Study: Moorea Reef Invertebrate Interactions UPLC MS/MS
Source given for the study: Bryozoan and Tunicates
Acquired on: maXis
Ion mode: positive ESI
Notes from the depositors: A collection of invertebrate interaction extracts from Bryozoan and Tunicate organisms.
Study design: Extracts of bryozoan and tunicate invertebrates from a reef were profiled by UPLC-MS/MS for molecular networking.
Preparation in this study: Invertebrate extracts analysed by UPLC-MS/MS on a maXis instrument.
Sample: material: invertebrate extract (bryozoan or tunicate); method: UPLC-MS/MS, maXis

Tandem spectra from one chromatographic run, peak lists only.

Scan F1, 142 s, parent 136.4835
124.9730,100 | 134.9435,76 | 97.9572,62 | 120.0748,47 | 102.0327,42 | 116.9298,35 | 122.1278,25

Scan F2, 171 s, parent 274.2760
235.9486,100 | 131.0053,90 | 216.9461,82 | 217.9472,62 | 257.9727,61 | 90.0153,59 | 158.9265,57 | 220.9348,57 | 239.9308,57 | 198.9308,48 | 234.9538,48 | 176.9365,47 | 136.9166,45 | 202.9373,44

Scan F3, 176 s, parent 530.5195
507.5024,100 | 383.9574,66 | 365.8926,62 | 486.4705,59 | 187.1357,56 | 376.4646,54 | 391.1816,54 | 499.5112,53 | 461.4490,52 | 406.0045,51 | 464.5047,51 | 445.8725,50 | 250.2244,47 | 474.8541,46

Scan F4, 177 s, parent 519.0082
507.5003,100 | 451.4841,44 | 498.4860,32 | 414.3026,28 | 444.8403,26 | 384.3475,25 | 404.4963,24 | 451.9919,24 | 271.9189,23 | 442.6533,23 | 482.6924,23 | 386.4674,23 | 442.4770,23 | 449.2939,22

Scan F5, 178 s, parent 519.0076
442.4889,100 | 443.0009,56 | 384.3862,55 | 341.3787,52 | 294.7605,50 | 451.4918,43 | 429.8291,42 | 435.1111,42 | 507.4879,41 | 477.8494,38 | 489.4670,38 | 434.4682,37 | 490.8145,37 | 494.1514,36

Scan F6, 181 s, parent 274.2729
234.9475,100 | 158.9280,76 | 244.9136,62 | 127.0720,59 | 236.8937,59 | 194.9565,57 | 198.9620,57 | 209.9559,56 | 116.9290,55 | 188.9753,55 | 153.9538,54 | 152.9466,51 | 126.9442,50 | 254.9310,50

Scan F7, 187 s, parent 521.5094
395.4855,100 | 498.4830,98 | 507.4980,63 | 129.9739,59 | 442.4828,59 | 451.4912,59 | 388.9069,54 | 480.4878,53 | 386.9720,52 | 429.8580,52 | 187.1084,51 | 433.8134,49 | 341.2537,48 | 370.8093,47

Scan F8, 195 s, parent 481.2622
481.2626,100 | 106.8805,15 | 375.3225,12 | 354.8744,12 | 326.9266,11 | 269.8918,11 | 230.8889,10 | 240.9113,10 | 392.2319,10 | 399.1120,9 | 384.7716,9 | 426.8398,9 | 468.8391,9 | 240.8804,8

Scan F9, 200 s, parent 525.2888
525.2903,100 | 169.1326,34 | 368.9769,28 | 101.0048,26 | 262.2842,25 | 515.8096,23 | 135.0912,23 | 404.4750,23 | 378.8572,22 | 357.8224,21 | 292.3138,21 | 461.9533,21 | 398.9538,20 | 354.9313,19

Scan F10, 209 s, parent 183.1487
124.9752,100 | 133.9784,82 | 174.9808,62 | 116.9319,53 | 97.9597,44 | 152.0298,42 | 134.9397,39 | 106.9605,38 | 138.9629,37 | 116.1194,36 | 107.9601,34 | 169.8885,34 | 85.0822,33 | 97.9872,32

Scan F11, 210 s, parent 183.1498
142.9827,100 | 134.9463,67 | 134.9777,63 | 101.9564,57 | 151.9930,55 | 143.9854,53 | 172.9639,53 | 97.9606,52 | 138.9604,39 | 143.0010,39 | 107.0842,38 | 115.9652,36 | 152.9552,36 | 104.9564,35

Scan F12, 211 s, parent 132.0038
106.9135,100 | 104.4020,11

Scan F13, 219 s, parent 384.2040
331.2167,100 | 374.6641,57 | 322.8756,53 | 218.9554,52 | 315.1915,50 | 384.2001,50 | 269.9083,50 | 133.0988,43 | 368.2471,42 | 315.8981,42 | 256.9322,41 | 221.9173,40 | 295.1906,40 | 342.8829,40

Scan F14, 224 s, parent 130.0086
116.9288,100 | 120.9635,81 | 95.5359,13

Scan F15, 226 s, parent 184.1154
115.9727,100 | 142.9859,94 | 106.9621,87 | 120.9556,57 | 97.9575,50 | 98.9582,50 | 146.9453,46 | 121.9543,45 | 122.9425,43 | 138.9591,43 | 134.9756,42 | 172.9693,42 | 133.9782,39 | 99.9521,37

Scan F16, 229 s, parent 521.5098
498.4878,100 | 507.4895,70 | 480.9828,60 | 442.4813,56 | 499.0089,54 | 395.4722,47 | 395.9916,45 | 441.1267,45 | 480.4907,44 | 237.1050,41 | 372.9072,41 | 438.8405,39 | 442.9876,39 | 451.5053,38

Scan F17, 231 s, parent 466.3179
430.2895,100 | 412.2823,70 | 413.2887,68 | 431.3018,58 | 135.0841,45 | 410.0335,42 | 359.8527,38 | 211.1476,37 | 338.9057,37 | 143.8991,35 | 353.0223,34 | 314.8490,33 | 389.1264,33 | 423.0760,31

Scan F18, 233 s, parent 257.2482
236.9477,100 | 234.9459,90 | 200.9277,72 | 231.9450,58 | 178.9262,52 | 252.9456,47 | 117.9333,45 | 198.9245,45 | 159.9738,37 | 130.9961,36 | 202.9429,36 | 183.9116,36 | 212.9176,36 | 216.9263,34

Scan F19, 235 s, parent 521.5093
498.4851,100 | 427.3335,52 | 459.0165,51 | 120.0814,49 | 337.9181,45 | 387.8995,45 | 328.1544,43 | 472.7971,42 | 507.5122,42 | 302.2238,41 | 251.1847,40 | 427.4486,39 | 166.9795,38 | 442.4871,38

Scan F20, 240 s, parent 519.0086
442.4789,100 | 498.4995,100 | 451.5011,87 | 417.1567,65 | 498.9861,60 | 385.4705,56 | 392.8153,56 | 474.8491,55 | 341.8781,54 | 468.8049,54 | 499.4572,53 | 308.9479,49 | 424.4774,48 | 499.0261,48

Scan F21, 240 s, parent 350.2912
244.2271,100 | 132.1016,22 | 146.1203,19 | 350.2925,18 | 224.8960,13 | 239.9371,12 | 297.9032,12 | 183.1168,11 | 176.1224,10 | 190.1430,10 | 222.9139,10 | 266.8649,10 | 334.1261,10 | 182.1894,10

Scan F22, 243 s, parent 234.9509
234.9527,100 | 198.9301,70 | 124.0609,53 | 125.1087,48 | 185.0435,45 | 112.9881,45 | 144.9413,45 | 200.9248,45 | 149.0090,43 | 165.9068,43 | 190.0114,40 | 167.0249,39 | 218.9024,38 | 232.8425,38

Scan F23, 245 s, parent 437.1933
437.1952,100 | 310.9331,45 | 164.0724,42 | 320.8716,42 | 332.3468,36 | 336.9239,35 | 397.8850,35 | 209.0832,34 | 318.8992,33 | 271.1544,32 | 302.8738,32 | 346.8866,32 | 429.8365,31 | 243.1794,30

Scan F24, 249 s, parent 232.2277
216.9397,100 | 191.9518,97 | 97.9940,83 | 150.9135,77 | 96.0692,75 | 185.0434,72 | 153.9659,70 | 198.0481,63 | 120.9480,62 | 169.0934,62 | 195.9015,56 | 139.0331,54 | 182.9848,54 | 221.1267,54

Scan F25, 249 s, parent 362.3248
300.2914,100 | 301.2857,46 | 120.0616,46 | 273.9258,46 | 233.8662,44 | 221.9527,41 | 297.8961,41 | 254.8766,40 | 282.8859,39 | 272.1084,38 | 258.9988,38 | 278.9257,38 | 301.3094,38 | 362.3281,38

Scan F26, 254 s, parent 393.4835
231.0141,100 | 232.0131,74 | 323.9423,49 | 322.9537,32 | 194.9087,32 | 389.9501,31 | 149.0201,28 | 294.9748,25 | 197.9723,24 | 307.9354,24 | 372.9522,24 | 374.9330,24 | 300.9003,23 | 376.8688,23

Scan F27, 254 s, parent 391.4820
278.8779,100 | 195.9792,66 | 374.9333,64 | 387.9535,52 | 63.0491,48 | 196.9996,45 | 231.0139,40 | 341.2343,40 | 199.9614,40 | 230.0160,38 | 237.1043,38 | 323.9535,36 | 91.0541,35 | 109.1064,35

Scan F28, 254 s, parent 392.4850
231.0149,100 | 232.0152,60 | 230.0163,59 | 323.9387,32 | 195.9765,24 | 280.8781,21 | 375.9333,18 | 278.8828,18 | 364.6979,14 | 149.0325,13 | 314.9368,13 | 250.0161,13 | 321.9426,13 | 262.2159,12

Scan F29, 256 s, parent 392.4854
323.9409,100 | 231.0125,75 | 232.0105,74 | 378.9379,65 | 230.0171,61 | 390.3474,56 | 257.9469,51 | 342.4042,50 | 386.8775,48 | 330.8764,42 | 336.8729,42 | 185.1184,41 | 129.8286,40 | 276.9297,40

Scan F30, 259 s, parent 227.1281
120.9519,100 | 175.0181,66 | 156.9754,64 | 209.0860,62 | 197.9753,61 | 121.9651,60 | 191.9353,58 | 138.9885,55 | 91.9369,52 | 151.0259,51 | 160.9613,51 | 136.9769,50 | 174.9819,50 | 202.9569,50

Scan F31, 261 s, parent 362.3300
300.2880,100 | 223.1059,42 | 256.2631,29 | 146.1140,26 | 256.3138,23 | 259.1333,21 | 112.9923,20 | 209.8258,19 | 243.9430,19 | 269.1211,19 | 194.9006,19 | 257.2668,18 | 277.1333,18 | 259.0884,17

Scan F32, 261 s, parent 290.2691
228.2294,100 | 216.9368,52 | 88.0765,39 | 219.9216,37 | 234.9537,37 | 154.9671,36 | 191.9408,35 | 198.9333,34 | 119.0156,33 | 146.1145,33 | 183.9010,33 | 224.9138,32 | 242.9686,32 | 211.9054,32

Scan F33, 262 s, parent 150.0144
134.9392,100 | 133.0728,88 | 134.0343,34 | 93.0675,31

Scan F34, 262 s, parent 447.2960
447.2914,100 | 316.8779,18 | 132.0407,18 | 364.0224,18 | 111.0640,17 | 202.0880,17 | 394.9112,16 | 344.3206,16 | 394.8756,16 | 322.8754,15 | 352.8652,15 | 141.0242,15 | 363.0251,15 | 406.1159,15

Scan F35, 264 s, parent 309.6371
276.9047,100 | 239.9430,60 | 294.9137,56 | 163.0397,53 | 291.8987,52 | 288.9328,47 | 260.9456,47 | 182.1061,45 | 234.9504,44 | 155.0018,43 | 265.0516,43 | 121.1013,42 | 272.9668,39 | 107.0966,38

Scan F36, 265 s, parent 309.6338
294.9212,100 | 230.9239,35 | 232.9317,34 | 286.9268,34 | 105.0705,32 | 219.8713,30 | 262.1322,30 | 126.0625,29 | 117.9936,28 | 197.0220,28 | 245.0749,27 | 263.0733,27 | 244.1293,26 | 212.9198,26

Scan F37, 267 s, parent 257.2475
234.9528,100 | 236.9498,75 | 254.9554,55 | 195.9372,50 | 167.8977,46 | 117.0920,42 | 175.0124,41 | 198.9188,41 | 212.9136,39 | 219.9211,38 | 196.0235,36 | 230.9337,36 | 252.9716,35 | 200.9299,34

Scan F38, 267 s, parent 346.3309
284.2934,100 | 346.3272,51 | 253.1392,44 | 344.1910,42 | 270.9151,41 | 285.3068,40 | 107.0923,39 | 306.9091,38 | 277.9099,37 | 240.2724,36 | 246.8872,34 | 239.9395,31 | 287.0321,31 | 332.8615,31

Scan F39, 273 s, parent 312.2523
294.9182,100 | 230.9009,63 | 298.8856,63 | 312.2526,59 | 276.9096,53 | 130.0099,50 | 193.0529,50 | 230.9251,50 | 258.8940,49 | 239.9429,48 | 228.8925,45 | 105.0644,44 | 257.7935,44 | 221.8815,43

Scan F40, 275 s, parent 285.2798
106.0842,100 | 260.9072,60 | 216.9879,58 | 97.9892,57 | 130.0122,54 | 282.1873,54 | 173.0031,53 | 160.0341,52 | 262.9091,52 | 205.1418,51 | 231.0098,49 | 270.8828,49 | 234.9514,48 | 247.1220,48

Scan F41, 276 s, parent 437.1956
437.1974,100 | 148.9724,55 | 119.0850,50 | 272.8897,46 | 273.8434,46 | 318.3808,46 | 377.1781,42 | 293.2150,40 | 133.9951,40 | 352.0585,39 | 370.8697,39 | 356.1118,37 | 360.1732,36 | 382.2281,36

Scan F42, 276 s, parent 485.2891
413.2884,100 | 430.2997,93 | 446.8630,75 | 412.2787,68 | 102.0524,64 | 431.3065,64 | 427.2281,49 | 282.1738,39 | 392.8190,38 | 447.8645,38 | 389.1104,37 | 370.0772,36 | 398.1667,36 | 428.8185,36

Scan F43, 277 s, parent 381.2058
196.2050,100 | 197.2100,17 | 113.0261,8 | 55.9655,7 | 155.9192,7 | 183.9546,7 | 330.2072,6 | 160.8578,6 | 313.2485,6 | 274.2582,6 | 311.8771,6 | 138.0708,5 | 278.1720,5 | 254.2006,5

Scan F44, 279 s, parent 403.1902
401.3073,100 | 400.3031,84 | 219.1876,43 | 231.9870,41 | 213.1491,40 | 135.0862,39 | 313.8683,39 | 365.8763,38 | 380.8758,37 | 253.1329,36 | 130.0688,36 | 246.8436,35 | 216.0248,34 | 327.8836,34

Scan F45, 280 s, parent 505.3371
505.3354,100 | 472.2691,13 | 324.8405,11 | 150.9942,11 | 441.8238,10 | 369.1749,9 | 335.1228,9 | 346.1017,9 | 303.9028,9 | 273.1363,8 | 382.8733,8 | 329.8930,8 | 207.0663,7 | 438.1982,7

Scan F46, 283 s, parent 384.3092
290.8996,100 | 276.8726,93 | 105.0662,87 | 292.1323,82 | 96.9580,80 | 345.3649,80 | 105.0805,78 | 132.0838,78 | 107.0818,76 | 259.1134,76 | 289.6931,76 | 148.0510,71 | 284.1042,67 | 340.2792,67

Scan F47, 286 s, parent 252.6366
198.9287,100 | 234.9464,90 | 216.9411,68 | 121.0265,46 | 136.0099,41 | 168.0962,40 | 244.1382,38 | 190.8782,36 | 141.0475,34 | 103.0213,33 | 235.9449,33 | 236.9637,33 | 184.0864,32 | 203.9124,32

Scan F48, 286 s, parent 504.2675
504.2640,100 | 486.2485,27 | 290.1199,18 | 424.1350,17 | 331.8820,16 | 495.2639,15 | 350.0417,15 | 318.9336,14 | 397.1862,13 | 396.2473,13 | 391.8057,12 | 360.1686,12 | 372.9056,12 | 434.1140,12

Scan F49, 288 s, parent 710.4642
437.1910,100 | 521.1745,23 | 178.1206,21 | 366.1462,17 | 438.0935,17 | 179.0961,17 | 438.1925,17 | 438.2291,16 | 418.8800,15 | 510.4822,15 | 439.1970,15 | 438.2197,14 | 444.0333,14 | 523.4337,14

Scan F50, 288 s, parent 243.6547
185.0369,100 | 230.0926,94 | 141.0482,83 | 223.1184,65 | 237.0951,63 | 157.1010,59 | 195.9068,53 | 95.0832,50 | 184.0878,50 | 195.0225,50 | 139.0399,46 | 219.0836,45 | 144.0468,44 | 238.1007,43

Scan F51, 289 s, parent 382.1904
123.1165,100 | 328.8926,98 | 95.0849,87 | 201.0993,87 | 360.2484,87 | 207.1862,80 | 176.9889,77 | 331.2098,77 | 351.3718,75 | 216.1358,69 | 124.1182,67 | 254.2067,67 | 300.9968,67 | 356.9189,67

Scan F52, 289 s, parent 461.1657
328.1790,100 | 438.1432,70 | 346.1907,45 | 356.1734,36 | 289.1672,30 | 420.1335,28 | 113.9872,28 | 253.1460,25 | 169.9747,23 | 456.1575,21 | 310.1711,21 | 353.1187,21 | 371.1378,20 | 329.1766,20

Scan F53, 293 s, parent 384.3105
384.3065,100 | 295.1901,21 | 303.8713,21 | 272.9323,16 | 244.9379,16 | 310.9153,16 | 284.8931,15 | 257.7677,15 | 272.1410,15 | 84.9593,14 | 326.8615,14 | 268.8600,13 | 236.1131,13 | 327.9556,13

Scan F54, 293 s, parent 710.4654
437.1939,100 | 438.1947,48 | 439.2034,23 | 237.0125,13 | 471.2838,11 | 151.0747,10 | 437.1035,10 | 708.4614,10 | 596.7798,9 | 625.7665,9 | 184.0813,9 | 482.8261,9 | 297.2509,9 | 146.0903,8

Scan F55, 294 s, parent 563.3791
563.3733,100 | 193.0526,25 | 225.1312,23 | 437.1779,23 | 365.3093,22 | 231.2482,19 | 385.1806,19 | 411.2094,18 | 324.2952,18 | 358.1447,18 | 489.3023,18 | 185.0647,17 | 203.1776,17 | 426.8554,17

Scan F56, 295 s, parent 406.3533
300.2856,100 | 406.3539,71 | 296.2494,67 | 344.3146,53 | 112.9265,42 | 380.8793,36 | 338.8940,35 | 359.2484,32 | 151.0501,31 | 91.0559,30 | 238.2444,29 | 318.9022,29 | 105.0642,29 | 258.8860,28

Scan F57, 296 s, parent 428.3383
428.3321,100 | 228.1134,13 | 287.0521,13 | 135.0805,12 | 228.9583,12 | 322.9177,12 | 350.8723,11 | 138.9086,11 | 270.7349,10 | 338.9087,10 | 411.2296,10 | 301.2210,10 | 359.2334,10 | 145.0990,9

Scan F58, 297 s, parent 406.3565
344.3080,100 | 300.2864,74 | 296.2706,63 | 132.1031,48 | 328.3768,46 | 340.3087,45 | 235.0901,42 | 119.0979,39 | 302.2851,38 | 397.1942,38 | 344.1907,38 | 169.1268,36 | 320.8800,36 | 110.0265,35

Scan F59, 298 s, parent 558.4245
381.4073,100 | 396.1207,100 | 117.0911,98 | 486.3545,98 | 432.1148,93 | 554.1268,93 | 481.3276,89 | 404.2054,84 | 287.0824,80 | 443.0947,78 | 405.8465,76 | 504.1742,76 | 507.9909,76 | 238.0882,75

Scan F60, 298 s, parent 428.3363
428.3325,100 | 135.0791,81 | 231.1030,54 | 285.8738,54 | 318.9270,53 | 314.8835,51 | 242.0420,49 | 352.8794,49 | 239.9239,46 | 409.1630,45 | 337.2482,44 | 331.2194,42 | 374.0127,42 | 318.8701,41

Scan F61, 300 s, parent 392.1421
328.3169,100 | 329.3186,78 | 287.1458,51 | 305.1656,48 | 390.3621,44 | 290.9032,41 | 185.1242,35 | 152.9874,35 | 328.3588,34 | 276.8496,33 | 251.1430,32 | 104.0636,32 | 149.0183,32 | 210.8842,32

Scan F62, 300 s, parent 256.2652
256.2625,100 | 234.9456,59 | 212.9133,57 | 240.2691,50 | 241.1362,47 | 235.0413,43 | 149.0572,40 | 252.9495,40 | 110.9737,39 | 200.9469,38 | 214.9559,38 | 200.9243,36 | 163.9575,35 | 215.0376,34

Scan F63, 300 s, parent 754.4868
340.2815,100 | 341.2824,55 | 135.0537,34 | 285.1547,34 | 460.2816,26 | 117.0491,25 | 460.1579,25 | 438.2057,24 | 262.9666,23 | 244.1104,22 | 555.7996,22 | 677.6842,22 | 580.2154,22 | 724.6940,21

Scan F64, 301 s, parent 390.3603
328.3191,100 | 284.2912,62 | 256.2593,44 | 329.3122,40 | 149.0208,39 | 132.1038,35 | 280.1690,31 | 160.9459,29 | 234.9560,29 | 368.8725,28 | 146.1142,26 | 238.8746,26 | 155.0213,25 | 240.2646,25

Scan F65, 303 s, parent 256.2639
256.2601,100 | 141.0453,47 | 234.9499,45 | 202.2185,40 | 235.9506,37 | 252.9496,32 | 219.1346,27 | 186.9284,27 | 179.9875,26 | 236.9512,25 | 114.0305,24 | 156.9789,24 | 159.0591,23 | 147.0221,23

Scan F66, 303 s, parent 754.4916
340.2843,100 | 341.2956,21 | 437.1895,18 | 646.4130,15 | 438.1960,14 | 333.7331,14 | 184.0807,13 | 342.3052,12 | 538.1153,12 | 340.3293,11 | 375.1872,11 | 531.8771,11 | 591.9937,10 | 78.9377,9

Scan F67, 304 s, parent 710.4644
437.1930,100 | 438.1962,22 | 439.1976,11 | 296.2513,5 | 440.1984,4 | 218.0435,3 | 254.1686,3 | 438.2528,3 | 214.0704,3 | 350.9692,3 | 373.0558,3 | 184.0731,3 | 436.9744,3 | 279.8928,3

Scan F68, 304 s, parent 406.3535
300.2861,100 | 344.3142,48 | 406.3483,30 | 296.2524,23 | 256.2607,23 | 233.0119,17 | 156.0408,17 | 216.9758,17 | 347.7238,16 | 235.9082,16 | 301.2904,16 | 125.8570,16 | 132.1022,15 | 121.0967,15

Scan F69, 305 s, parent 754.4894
340.2808,100 | 536.5013,30 | 465.3008,28 | 632.3109,27 | 287.2881,24 | 341.2415,24 | 340.3188,24 | 296.9079,23 | 386.2003,23 | 184.0744,23 | 143.0221,22 | 561.7191,22 | 406.7970,21 | 576.1749,21

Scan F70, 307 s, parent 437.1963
437.1930,100 | 184.0723,26 | 435.3832,24 | 172.1275,16 | 399.0555,16 | 230.2451,15 | 328.3225,15 | 252.1368,15 | 194.0875,15 | 134.9497,14 | 229.1087,14 | 314.8941,13 | 115.0031,13 | 128.0329,13

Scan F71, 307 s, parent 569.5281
296.2535,100 | 297.2597,33 | 172.0648,31 | 367.1820,24 | 432.7643,24 | 487.0917,24 | 173.0812,23 | 257.1164,21 | 230.2511,19 | 505.2646,19 | 259.0079,18 | 404.4774,18 | 149.1373,17 | 149.0936,17

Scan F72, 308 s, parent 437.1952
437.1921,100 | 334.2126,19 | 269.9272,17 | 120.0069,14 | 270.1364,14 | 328.3445,14 | 291.3478,13 | 274.3271,13 | 322.3997,13 | 177.0709,13 | 142.0699,13 | 146.0613,13 | 334.8565,13 | 259.1393,12

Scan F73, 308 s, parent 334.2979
242.2514,100 | 132.1008,69 | 243.2501,62 | 101.9522,43 | 212.2410,42 | 256.2561,41 | 270.2840,40 | 184.0757,38 | 285.0237,38 | 285.2622,38 | 258.8960,35 | 197.9386,35 | 289.1080,34 | 286.2675,33

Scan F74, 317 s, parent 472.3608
472.3574,100 | 357.3096,36 | 196.9632,32 | 160.8248,31 | 351.8005,31 | 300.8690,30 | 255.2446,29 | 320.8943,28 | 374.8672,28 | 416.1975,26 | 171.1217,26 | 180.0715,26 | 388.8705,25 | 432.8843,25

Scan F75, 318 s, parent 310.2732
276.8987,100 | 258.8936,82 | 294.9152,59 | 52.0274,50 | 126.0959,48 | 161.1226,47 | 155.0287,46 | 134.9428,39 | 212.1425,38 | 234.9530,38 | 131.0869,36 | 162.0682,36 | 276.9391,35 | 182.9361,34

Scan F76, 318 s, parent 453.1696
300.2896,100 | 233.9632,94 | 109.0981,87 | 451.2249,81 | 344.8295,76 | 190.0466,71 | 210.9016,71 | 242.2402,71 | 381.4231,71 | 317.1395,70 | 393.1497,70 | 397.1786,68 | 144.9314,67 | 301.2940,63

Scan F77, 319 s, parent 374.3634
374.3582,100 | 312.3204,69 | 187.0207,61 | 160.0615,59 | 255.3019,54 | 146.0565,49 | 159.0590,49 | 338.8679,49 | 210.9593,48 | 216.0656,47 | 200.2033,46 | 318.8703,46 | 154.9396,45 | 187.0452,45

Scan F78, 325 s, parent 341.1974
107.0495,100 | 244.8446,55 | 129.0569,52 | 282.2939,51 | 164.1147,50 | 279.9096,48 | 212.2412,47 | 262.0710,47 | 163.1107,46 | 140.9556,45 | 203.1240,45 | 77.0512,45 | 245.1123,45 | 149.0258,44

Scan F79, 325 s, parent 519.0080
184.0739,100 | 517.1720,48 | 133.0872,38 | 104.1084,35 | 189.1130,35 | 275.0361,33 | 380.1581,32 | 125.1330,32 | 395.4565,32 | 451.4895,32 | 433.5058,30 | 452.0284,30 | 455.2395,30 | 466.3357,29

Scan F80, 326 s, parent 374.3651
312.3255,100 | 374.3663,64 | 102.0909,53 | 254.8796,31 | 172.0494,30 | 159.0817,29 | 297.1344,29 | 167.9908,28 | 318.8706,27 | 166.0629,26 | 278.8857,26 | 220.0277,25 | 248.9417,25 | 290.9374,25

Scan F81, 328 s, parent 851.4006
437.1925,100 | 438.1959,45 | 439.1989,12 | 760.1898,7 | 334.9369,6 | 437.4071,6 | 435.5331,6 | 186.1270,6 | 440.2737,6 | 744.8582,6 | 808.0330,6 | 379.3906,5 | 782.6897,5 | 420.8324,5

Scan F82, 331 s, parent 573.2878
573.2814,100 | 385.2666,38 | 300.1106,35 | 272.1966,34 | 425.9601,34 | 145.1062,33 | 157.1010,33 | 433.2238,33 | 113.0133,32 | 326.2180,29 | 327.1598,29 | 453.7761,29 | 257.1994,28 | 159.1142,27

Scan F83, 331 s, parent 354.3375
336.3286,100 | 95.0871,65 | 230.9248,62 | 98.9739,57 | 296.2067,56 | 242.1906,54 | 212.9196,53 | 222.9192,53 | 260.9097,52 | 266.9494,51 | 249.9404,46 | 292.9014,46 | 240.9140,45 | 107.0840,42

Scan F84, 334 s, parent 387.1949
328.3196,100 | 284.2949,60 | 175.0164,47 | 275.0685,28 | 331.1263,17 | 193.0278,14 | 231.0725,13 | 132.1030,12 | 175.1497,11 | 254.0070,9 | 135.1301,9 | 275.2867,9 | 304.9749,8 | 160.1270,8

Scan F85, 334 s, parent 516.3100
184.0726,100 | 439.2415,14 | 185.0756,13 | 142.9355,9 | 146.9806,8 | 320.2999,8 | 422.8014,7 | 119.0872,7 | 387.3114,7 | 125.0062,7 | 369.1363,7 | 300.2934,7 | 316.2265,7 | 318.0187,7

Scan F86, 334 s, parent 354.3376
354.3331,100 | 107.0861,34 | 106.0855,30 | 337.3217,21 | 190.1263,20 | 134.8852,20 | 209.0887,20 | 248.2392,20 | 110.1101,19 | 123.0812,19 | 241.0623,19 | 167.0074,19 | 274.9206,19 | 329.8818,19

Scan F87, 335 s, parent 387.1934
328.3184,100 | 284.2907,41 | 146.1175,27 | 175.0127,22 | 132.1016,20 | 240.2648,17 | 236.9970,16 | 169.0492,16 | 269.2806,16 | 336.9014,15 | 143.0863,14 | 372.3363,14 | 147.1150,13 | 210.8842,13

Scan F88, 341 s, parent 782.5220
368.3127,100 | 369.3171,26 | 437.1924,21 | 438.1929,10 | 184.0733,4 | 369.8872,3 | 368.4046,3 | 422.2288,3 | 697.4712,3 | 243.1357,3 | 305.9619,2 | 368.1996,2 | 549.9307,2 | 369.1884,2

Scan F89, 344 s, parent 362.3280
270.2781,100 | 314.3035,72 | 271.2791,29 | 362.3253,27 | 282.2764,22 | 272.2849,19 | 292.8976,19 | 300.2929,17 | 170.1577,16 | 132.1005,16 | 133.0984,15 | 166.1062,15 | 113.9284,15 | 175.1439,14

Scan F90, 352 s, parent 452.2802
311.2574,100 | 104.1052,30 | 129.0512,29 | 135.1175,26 | 97.1001,26 | 109.1053,25 | 312.2557,20 | 302.1955,19 | 314.2787,17 | 414.8681,17 | 93.0712,17 | 313.2679,17 | 411.1534,16 | 165.1670,16

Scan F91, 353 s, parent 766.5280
437.1908,100 | 184.0706,44 | 438.1982,31 | 352.3172,28 | 184.1056,13 | 438.2342,12 | 159.1218,11 | 408.4436,9 | 50.9414,9 | 361.2609,9 | 518.3046,8 | 506.2402,8 | 577.3067,8 | 494.2516,8
